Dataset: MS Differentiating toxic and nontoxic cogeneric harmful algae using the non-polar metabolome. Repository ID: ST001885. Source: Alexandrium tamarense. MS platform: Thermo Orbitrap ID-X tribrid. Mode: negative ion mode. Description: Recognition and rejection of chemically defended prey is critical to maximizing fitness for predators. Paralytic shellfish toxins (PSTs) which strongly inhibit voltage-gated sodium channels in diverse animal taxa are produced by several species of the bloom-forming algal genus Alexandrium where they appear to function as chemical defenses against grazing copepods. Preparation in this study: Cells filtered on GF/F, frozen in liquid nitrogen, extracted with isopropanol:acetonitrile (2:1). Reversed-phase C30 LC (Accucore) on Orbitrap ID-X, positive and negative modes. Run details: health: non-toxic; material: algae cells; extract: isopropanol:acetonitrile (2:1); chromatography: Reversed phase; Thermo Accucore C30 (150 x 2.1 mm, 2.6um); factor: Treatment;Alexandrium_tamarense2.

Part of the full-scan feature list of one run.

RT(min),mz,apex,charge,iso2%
2.96,159.975,2.3e5,-,-
2.96,652.524,2.3e5,-,-
2.96,560.398,2.0e5,-,-
2.96,403.346,1.9e5,-,-
2.96,524.441,1.5e5,-,-
2.97,883.483,6.0e5,1,-
2.97,565.447,5.1e5,1,-
2.97,1255.670,3.4e5,1,-
2.97,806.564,3.3e5,1,-
2.97,805.466,3.2e5,1,-
2.97,853.579,2.5e5,-,-
2.97,409.369,2.5e5,1,-
2.97,623.453,2.3e5,-,-
2.97,881.575,1.8e5,-,-
2.97,930.476,1.4e5,-,-
2.98,827.496,5.8e5,1,19
2.99,696.505,8.4e5,1,-
2.99,953.473,8.3e5,1,-
2.99,668.511,6.7e5,1,-
2.99,1609.992,3.7e5,1,76
2.99,814.548,2.8e5,1,-
2.99,665.417,2.4e5,1,-
2.99,591.463,1.4e5,-,-
2.99,301.217,1.4e5,-,-
3.00,856.485,2.0e5,-,-
3.00,618.458,7.0e5,1,-
3.00,553.449,4.7e5,-,-
3.00,651.484,3.4e5,1,-
3.00,793.491,2.2e5,-,-
3.00,170.833,2.1e5,-,-
3.00,589.447,1.8e5,-,-
3.00,707.474,1.7e5,-,-
3.00,346.177,1.6e5,-,-
3.00,897.570,1.5e5,-,-
3.01,773.500,9.2e5,1,16
3.01,1631.981,6.3e5,1,-
3.01,1732.013,5.1e5,1,80
3.01,195.811,4.5e5,-,-
3.01,1824.079,2.7e5,1,76
3.01,741.495,2.6e5,1,-
3.01,828.518,2.5e5,1,-
3.01,860.589,2.1e5,1,-
3.01,721.526,1.9e5,-,-
3.01,883.627,1.8e5,-,-
3.02,851.495,6.9e5,1,-
3.02,940.513,3.9e5,1,-
3.02,1005.502,1.8e5,-,-
3.02,835.501,1.7e5,-,-
3.03,199.805,3.8e5,-,-
3.03,1051.255,2.1e5,-,-
3.04,383.353,8.5e5,1,-
3.04,967.665,4.6e5,1,33
3.04,619.530,4.2e5,1,-
3.04,539.506,3.8e5,-,-
3.04,859.546,2.9e5,1,29
3.04,629.455,1.9e5,-,-
3.04,905.471,1.9e5,-,-
3.04,919.689,1.4e5,-,-
3.04,1771.113,1.4e5,1,93
3.05,683.474,2.5e5,-,-
3.05,398.372,1.8e5,-,-
3.06,931.689,9.0e5,1,21
3.06,821.493,1.7e5,2,-
3.06,837.585,1.6e5,1,-
3.06,929.549,1.5e5,-,-
3.07,846.573,4.0e5,1,-
3.07,883.483,3.2e5,1,-
3.07,921.660,1.8e5,-,-
3.08,1093.617,6.8e5,1,31
3.08,764.436,6.1e5,1,39
3.08,781.478,5.6e5,1,-
3.08,505.333,5.3e5,1,-
3.08,802.548,2.2e5,-,-
3.08,797.451,2.0e5,-,-
3.09,704.495,6.3e5,1,-
3.09,816.481,2.5e5,1,-
3.09,678.495,2.2e5,-,-
3.09,619.436,1.9e5,-,-
3.09,766.629,1.8e5,-,-
3.09,693.604,1.7e5,-,-
3.09,612.430,1.5e5,-,-
3.09,1072.520,1.4e5,-,-
3.10,623.525,4.2e5,-,-
3.10,1543.057,3.6e5,1,53
3.10,665.572,2.8e5,-,-
3.10,625.541,2.7e5,-,-
3.10,159.975,2.5e5,-,-
3.10,384.189,2.4e5,-,-
3.10,1612.009,2.3e5,1,-
3.10,929.473,1.9e5,-,-
3.10,702.472,1.9e5,-,-
3.10,1687.092,1.8e5,1,-
3.10,791.507,1.7e5,-,-
3.10,792.473,1.5e5,-,-
3.11,682.526,8.9e5,1,12
3.11,669.404,6.6e5,1,-
3.11,855.595,5.1e5,1,-
3.11,481.463,4.2e5,-,-
3.11,953.494,3.1e5,-,-
3.11,1673.098,2.6e5,1,-
3.11,795.506,1.9e5,-,-
3.11,715.456,1.7e5,-,-
3.11,861.514,1.6e5,-,-
3.12,669.452,4.6e5,1,-
3.12,896.517,4.2e5,1,-
3.12,283.265,3.4e5,-,-
3.12,760.454,2.2e5,1,-
3.12,801.472,2.2e5,-,-
3.12,1593.024,1.8e5,1,-
3.12,796.506,1.8e5,1,-
3.12,1253.773,1.8e5,-,-
3.12,1306.975,1.6e5,-,-
3.12,750.514,1.5e5,-,-
3.12,788.486,2.8e5,-,-
3.12,665.483,1.7e5,-,-
3.13,763.389,2.6e5,-,-
3.13,703.456,2.0e5,-,-
3.14,662.446,5.1e5,1,22
3.14,673.468,2.7e5,-,-
3.14,840.568,2.4e5,-,-
3.14,1031.596,2.4e5,1,-
3.14,921.650,1.7e5,-,-
3.14,455.354,1.6e5,-,-
3.15,813.483,9.3e5,1,-
3.15,593.406,9.0e5,1,-
3.15,741.472,7.5e5,1,-
3.15,939.530,7.3e5,1,20
3.15,574.414,5.4e5,1,-
3.15,231.932,2.2e5,-,-
3.15,767.641,1.8e5,-,-
3.15,541.370,1.8e5,-,-
3.15,1131.667,1.5e5,-,-
3.16,549.490,7.2e5,1,-
3.16,397.369,5.6e5,-,-
3.16,551.469,4.6e5,-,-
3.16,1055.596,4.5e5,1,23
3.16,765.625,2.7e5,-,-
3.16,664.560,1.6e5,-,-
3.16,553.519,1.5e5,-,-
3.16,737.558,1.4e5,-,-
3.17,1527.942,8.5e5,1,48
3.17,831.455,7.4e5,1,-
3.17,493.427,6.0e5,1,-
3.17,664.479,5.4e5,-,-
3.17,641.478,4.6e5,1,-
3.17,665.573,4.3e5,1,-
3.17,507.443,3.9e5,-,-
3.17,691.588,3.4e5,-,-
3.17,728.459,3.2e5,1,-
3.17,721.599,3.1e5,-,-
3.17,692.421,3.0e5,-,-
3.17,566.487,2.5e5,-,-
3.17,765.589,2.4e5,-,-
3.17,678.576,2.2e5,-,-
3.17,709.490,2.2e5,-,-
3.17,1253.825,2.1e5,-,-
3.17,636.529,2.1e5,-,-
3.17,495.370,2.0e5,-,-
3.17,425.400,1.9e5,-,-
3.17,696.542,1.7e5,-,-
3.17,950.529,1.7e5,1,-
3.17,651.484,1.6e5,-,-
3.17,675.557,1.6e5,-,-
3.17,863.392,1.5e5,-,-
3.17,647.453,1.5e5,-,-
3.17,985.519,1.5e5,-,-
3.17,609.546,1.4e5,-,-
3.17,750.597,1.4e5,-,-
3.18,197.808,8.8e5,-,-
3.18,453.395,8.7e5,1,-
3.18,686.477,7.2e5,1,37
3.18,195.811,6.3e5,-,-
3.18,411.384,6.0e5,1,-
3.18,481.427,5.3e5,-,-
3.18,199.805,4.0e5,-,-
3.18,423.385,3.5e5,-,-
3.18,766.547,3.2e5,1,-
3.18,605.515,3.2e5,-,-
3.18,638.544,2.9e5,-,-
3.18,577.483,2.9e5,-,-
3.18,622.549,2.6e5,-,-
3.18,564.507,2.3e5,-,-
3.18,955.564,2.3e5,-,-
3.18,661.577,2.2e5,-,-
3.18,485.433,2.0e5,-,-
3.18,887.531,1.7e5,1,-
3.18,663.593,1.7e5,-,-
3.18,437.400,1.6e5,-,-
3.18,1614.025,1.5e5,-,-
3.18,592.502,1.5e5,-,-
3.18,595.412,1.5e5,-,-
3.19,479.411,8.7e5,1,-
3.19,711.505,7.4e5,1,12
3.19,1535.980,6.7e5,1,48
3.19,666.495,5.1e5,1,-
3.19,741.495,4.9e5,1,-
3.19,665.463,4.8e5,1,-
3.19,839.564,4.7e5,-,-
3.19,975.609,3.6e5,-,-
3.19,600.430,3.3e5,1,-
